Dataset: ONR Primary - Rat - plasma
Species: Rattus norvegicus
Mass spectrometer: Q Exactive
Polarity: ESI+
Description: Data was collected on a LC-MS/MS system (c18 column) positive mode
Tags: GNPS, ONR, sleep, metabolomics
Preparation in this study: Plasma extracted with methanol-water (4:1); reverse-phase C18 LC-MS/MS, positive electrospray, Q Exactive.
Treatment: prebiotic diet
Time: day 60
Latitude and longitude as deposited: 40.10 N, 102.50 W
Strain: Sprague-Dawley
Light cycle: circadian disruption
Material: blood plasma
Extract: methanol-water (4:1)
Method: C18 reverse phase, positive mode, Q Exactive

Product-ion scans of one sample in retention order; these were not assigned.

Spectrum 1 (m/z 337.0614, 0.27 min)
peak 337.0613 / 100 | peak 204.0242 / 30 | peak 279.0558 / 18 | peak 132.0031 / 17 | peak 203.0765 / 15 | peak 175.0453 / 11 | peak 217.0560 / 8 | peak 247.0664 / 7 | peak 233.0507 / 7 | peak 146.0186 / 7 | peak 221.0873 / 6 | peak 138.0525 / 6 | peak 178.0084 / 6 | peak 160.0342 / 4 | peak 164.0291 / 4 | peak 261.0451 / 4 | peak 62.9821 / 3 | peak 80.9479 / 3 | peak 140.0680 / 3 | peak 221.0521 / 2 | peak 265.0637 / 2 | peak 235.0675 / 2 | peak 189.0608 / 2 | peak 182.0422 / 1 | peak 72.0809 / 1 | peak 293.0716 / 1 | peak 203.0397 / 1 | peak 174.0132 / 1

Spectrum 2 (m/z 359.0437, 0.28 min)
peak 359.0436 / 100 | peak 269.0480 / 54 | peak 199.9904 / 19 | peak 287.0586 / 17 | peak 204.0243 / 15 | peak 301.0377 / 13 | peak 132.0031 / 10 | peak 62.9821 / 9 | peak 255.0327 / 8 | peak 257.0482 / 7 | peak 315.0535 / 5 | peak 146.0187 / 5 | peak 138.0523 / 5 | peak 134.0188 / 4 | peak 226.0058 / 4 | peak 160.0345 / 3 | peak 243.0324 / 2 | peak 189.0606 / 2 | peak 96.9217 / 2 | peak 271.0636 / 2 | peak 178.0085 / 2 | peak 270.0507 / 2 | peak 175.0449 / 2 | peak 283.0268 / 2 | peak 191.0397 / 1 | peak 80.9476 / 1 | peak 313.0365 / 1 | peak 341.0334 / 1

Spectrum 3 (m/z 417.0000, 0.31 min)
peak 381.0256 / 100 | peak 199.9905 / 27 | peak 359.0443 / 10 | peak 255.0322 / 10 | peak 323.0191 / 8 | peak 80.9480 / 6 | peak 269.0471 / 5 | peak 180.9040 / 3 | peak 191.0399 / 3 | peak 96.9215 / 3 | peak 132.0031 / 2

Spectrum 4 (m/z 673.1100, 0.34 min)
peak 337.0619 / 100 | peak 315.0795 / 59 | peak 381.0256 / 33 | peak 204.0243 / 10 | peak 199.9903 / 7 | peak 338.0649 / 3 | peak 337.0225 / 3 | peak 203.0765 / 3 | peak 247.0661 / 3 | peak 279.0560 / 2 | peak 182.0420 / 2 | peak 316.0831 / 2

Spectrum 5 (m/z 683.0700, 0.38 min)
peak 315.0792 / 100 | peak 390.9845 / 21 | peak 316.0827 / 18 | peak 408.9861 / 10 | peak 683.0671 / 5 | peak 360.4264 / 4 | peak 525.7913 / 4 | peak 311.3194 / 4 | peak 267.9273 / 4 | peak 118.9726 / 4

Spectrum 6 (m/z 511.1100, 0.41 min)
peak 331.0439 / 100 | peak 287.0550 / 47 | peak 243.0645 / 22 | peak 225.0550 / 19 | peak 305.0634 / 16 | peak 269.0433 / 9 | peak 349.0570 / 6 | peak 198.2220 / 5 | peak 162.8986 / 5 | peak 202.1534 / 5 | peak 309.8555 / 5 | peak 97.0107 / 4

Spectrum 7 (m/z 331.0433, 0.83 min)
peak 287.0550 / 100 | peak 243.0649 / 78 | peak 225.0549 / 64 | peak 331.0460 / 56 | peak 56.9652 / 49 | peak 269.0441 / 47 | peak 305.0651 / 32 | peak 199.0746 / 27 | peak 261.0752 / 18 | peak 251.0311 / 12 | peak 231.0645 / 8 | peak 217.0866 / 7 | peak 156.0330 / 7 | peak 197.0605 / 7 | peak 125.1075 / 7 | peak 201.0542 / 6 | peak 245.0442 / 6 | peak 142.0178 / 6 | peak 82.0653 / 5 | peak 155.0492 / 5 | peak 183.0425 / 5 | peak 181.0646 / 4 | peak 215.0687 / 4 | peak 128.0017 / 4 | peak 164.0234 / 4 | peak 229.1654 / 4 | peak 144.0326 / 4 | peak 72.9599 / 4

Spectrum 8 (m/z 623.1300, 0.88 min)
peak 331.0439 / 100 | peak 287.0541 / 27 | peak 243.0634 / 13 | peak 305.0637 / 9 | peak 296.8626 / 8 | peak 139.1803 / 7 | peak 273.0576 / 7 | peak 185.9613 / 7 | peak 429.3322 / 6 | peak 123.9915 / 6 | peak 54.9905 / 5

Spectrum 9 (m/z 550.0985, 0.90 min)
peak 188.0705 / 100 | peak 205.0970 / 31 | peak 146.0600 / 19 | peak 302.0187 / 10 | peak 112.0994 / 6 | peak 189.0738 / 6 | peak 144.0804 / 4 | peak 346.0103 / 4

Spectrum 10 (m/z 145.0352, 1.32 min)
peak 122.0192 / 100 | peak 118.0651 / 23 | peak 84.9598 / 16 | peak 97.0077 / 9 | peak 102.9703 / 5 | peak 120.9810 / 2 | peak 102.0548 / 2

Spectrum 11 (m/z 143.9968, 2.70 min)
peak 84.9598 / 100 | peak 122.0191 / 68 | peak 120.0235 / 54 | peak 102.9702 / 22 | peak 97.0075 / 20 | peak 120.9808 / 11 | peak 121.9660 / 6 | peak 56.9652 / 4 | peak 78.9972 / 2 | peak 102.9483 / 2

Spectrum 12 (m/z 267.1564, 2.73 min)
peak 267.1553 / 100 | peak 225.9678 / 33 | peak 143.0726 / 9 | peak 117.0572 / 8 | peak 220.8844 / 8

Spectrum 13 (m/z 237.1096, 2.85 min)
peak 237.1098 / 100 | peak 206.1170 / 95 | peak 172.9522 / 19 | peak 103.9060 / 14

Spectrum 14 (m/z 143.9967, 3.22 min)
peak 84.9598 / 100 | peak 122.0192 / 85 | peak 120.0236 / 59 | peak 97.0076 / 25 | peak 102.9703 / 22 | peak 120.9809 / 11 | peak 121.9667 / 9 | peak 78.9972 / 6 | peak 102.0131 / 5 | peak 79.0179 / 5

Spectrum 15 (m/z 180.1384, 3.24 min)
peak 180.1382 / 100 | peak 56.9653 / 92 | peak 116.0019 / 52 | peak 116.9720 / 43 | peak 134.0125 / 39 | peak 97.9914 / 33 | peak 155.9749 / 22 | peak 139.9878 / 16 | peak 156.9699 / 14 | peak 175.0279 / 14 | peak 140.0681 / 12 | peak 148.9618 / 6 | peak 113.9633 / 6 | peak 121.1011 / 6 | peak 109.0521 / 5 | peak 72.9376 / 5 | peak 98.9612 / 5 | peak 138.9571 / 4

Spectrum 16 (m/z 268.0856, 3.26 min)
peak 245.0695 / 100 | peak 227.0592 / 35 | peak 263.0800 / 31 | peak 192.9409 / 6 | peak 238.1759 / 5 | peak 189.0444 / 5 | peak 154.0168 / 5 | peak 82.1046 / 5 | peak 131.9326 / 4

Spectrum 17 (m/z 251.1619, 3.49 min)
peak 251.1615 / 100 | peak 192.0738 / 5 | peak 129.0831 / 5 | peak 218.9300 / 4 | peak 95.8794 / 4

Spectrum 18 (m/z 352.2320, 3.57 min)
peak 352.2323 / 100 | peak 292.1995 / 87 | peak 249.1937 / 30 | peak 131.9680 / 4 | peak 168.0464 / 4 | peak 293.2018 / 3 | peak 268.8489 / 3 | peak 86.9878 / 3

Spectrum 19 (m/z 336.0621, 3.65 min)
peak 336.0631 / 100 | peak 304.1910 / 37 | peak 93.8764 / 21

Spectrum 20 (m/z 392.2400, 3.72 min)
peak 392.2422 / 100 | peak 246.1851 / 28 | peak 264.1935 / 8 | peak 69.0341 / 7 | peak 268.9463 / 7 | peak 179.9319 / 6 | peak 180.0220 / 5 | peak 71.9921 / 5 | peak 122.9970 / 5

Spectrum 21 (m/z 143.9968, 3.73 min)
peak 84.9598 / 100 | peak 122.0192 / 100 | peak 120.0235 / 48 | peak 102.9703 / 23 | peak 97.0077 / 22 | peak 121.9664 / 13 | peak 120.9811 / 9 | peak 78.9972 / 3 | peak 60.9582 / 3 | peak 79.0178 / 2 | peak 88.0233 / 2

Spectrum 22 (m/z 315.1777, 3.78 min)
peak 315.1775 / 100 | peak 227.1185 / 49 | peak 255.1125 / 25 | peak 269.1286 / 23 | peak 297.1237 / 20 | peak 287.1396 / 10 | peak 76.9337 / 6 | peak 288.7839 / 5 | peak 174.1965 / 5 | peak 246.2551 / 5 | peak 90.9118 / 5

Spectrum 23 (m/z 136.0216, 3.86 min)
peak 136.0216 / 100 | peak 121.0884 / 3 | peak 91.0544 / 3 | peak 107.0493 / 2 | peak 107.0858 / 2 | peak 81.0702 / 2 | peak 98.1020 / 2 | peak 67.0548 / 2 | peak 54.9479 / 1

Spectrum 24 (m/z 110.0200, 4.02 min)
peak 87.0041 / 100 | peak 96.0094 / 13 | peak 67.0544 / 7 | peak 77.9988 / 6 | peak 72.9374 / 4

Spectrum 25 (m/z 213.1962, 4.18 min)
peak 149.9404 / 100 | peak 213.1957 / 63 | peak 131.9299 / 39 | peak 88.0757 / 21 | peak 145.0430 / 11 | peak 90.9035 / 7 | peak 195.1849 / 6 | peak 141.0000 / 6 | peak 169.1707 / 6 | peak 173.0007 / 5 | peak 142.1592 / 5 | peak 65.9547 / 4 | peak 80.1113 / 4

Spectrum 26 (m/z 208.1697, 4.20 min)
peak 84.9598 / 100 | peak 143.9968 / 34 | peak 208.1696 / 27 | peak 102.9703 / 23 | peak 125.9862 / 11 | peak 120.9807 / 9 | peak 149.0598 / 9 | peak 162.0076 / 3 | peak 95.0858 / 2

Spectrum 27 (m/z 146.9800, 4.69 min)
peak 123.9643 / 100 | peak 124.0148 / 30 | peak 64.9276 / 15 | peak 123.0226 / 9 | peak 122.0184 / 9 | peak 105.0698 / 6 | peak 105.9539 / 4 | peak 119.0855 / 4 | peak 128.9506 / 4 | peak 130.0282 / 4 | peak 142.0257 / 3 | peak 139.1651 / 2 | peak 115.1199 / 2 | peak 72.9379 / 2

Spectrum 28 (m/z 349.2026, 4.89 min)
peak 113.0596 / 100 | peak 114.0629 / 14 | peak 349.1979 / 11 | peak 69.0336 / 2

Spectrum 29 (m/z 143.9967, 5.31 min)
peak 121.9662 / 100 | peak 122.0192 / 72 | peak 84.9598 / 47 | peak 120.0236 / 24 | peak 62.9295 / 22 | peak 79.0181 / 18 | peak 88.0233 / 17 | peak 102.9702 / 11 | peak 120.9647 / 10 | peak 103.9555 / 9 | peak 97.0075 / 8 | peak 60.9581 / 6 | peak 120.9807 / 3 | peak 70.0129 / 3 | peak 56.9653 / 2 | peak 102.9480 / 2

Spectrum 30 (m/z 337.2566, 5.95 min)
peak 337.2596 / 100 | peak 83.0217 / 22 | peak 277.2234 / 14 | peak 271.2669 / 4
